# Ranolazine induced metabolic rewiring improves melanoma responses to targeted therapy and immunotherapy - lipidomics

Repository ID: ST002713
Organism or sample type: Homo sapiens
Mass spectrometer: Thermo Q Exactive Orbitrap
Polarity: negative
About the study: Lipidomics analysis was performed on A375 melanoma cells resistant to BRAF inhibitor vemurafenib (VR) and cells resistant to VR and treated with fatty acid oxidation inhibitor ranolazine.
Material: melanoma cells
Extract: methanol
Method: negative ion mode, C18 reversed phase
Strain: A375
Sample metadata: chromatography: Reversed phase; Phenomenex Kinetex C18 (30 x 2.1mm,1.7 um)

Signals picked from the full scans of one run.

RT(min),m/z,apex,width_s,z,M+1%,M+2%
3.89,183.066,3.6e4,57,-,-,-
3.89,485.277,3.4e4,5,-,-,-
3.89,261.099,3.3e4,3,-,-,-
3.89,421.210,3.0e4,4,-,-,-
3.90,239.092,6.0e4,66,-,-,-
3.90,171.066,5.1e4,65,-,-,-
3.90,309.174,4.8e4,60,-,-,-
3.90,214.145,4.8e4,37,-,-,-
3.90,150.055,4.7e4,60,-,-,-
3.90,171.113,4.2e4,34,-,-,-
3.90,261.146,4.0e4,29,-,-,-
3.90,129.091,3.8e4,37,-,-,-
3.90,145.086,3.5e4,34,-,-,-
3.90,427.307,3.2e4,5,-,-,-
3.90,214.109,3.0e4,6,-,-,-
3.90,204.973,3.0e4,4,-,-,-
3.90,192.103,2.9e4,4,-,-,-
3.90,199.097,9.3e4,109,-,-,-
3.90,170.082,4.6e4,36,-,-,-
3.90,207.114,4.2e4,35,-,-,-
3.90,210.114,4.0e4,35,-,-,-
3.90,137.060,4.0e4,63,-,-,-
3.90,499.256,3.8e4,56,-,-,-
3.90,157.061,3.5e4,13,-,-,-
3.91,759.798,7.8e4,7,1,61,-
3.91,391.306,3.9e4,26,-,-,-
3.91,353.162,3.8e4,52,-,-,-
3.91,319.140,3.3e4,14,-,-,-
3.92,231.124,4.6e4,61,-,-,-
3.92,222.125,4.3e4,33,-,-,-
3.92,242.140,3.3e4,30,-,-,-
3.92,211.134,9.9e4,135,-,-,-
3.92,289.130,9.6e4,98,-,-,-
3.92,169.086,8.6e4,129,-,-,-
3.92,226.145,7.3e4,41,-,-,-
3.92,269.176,5.9e4,66,-,-,-
3.92,485.240,4.3e4,58,-,-,-
3.92,200.093,3.9e4,59,-,-,-
3.92,355.250,3.9e4,57,-,-,-
3.92,367.286,3.5e4,49,-,-,-
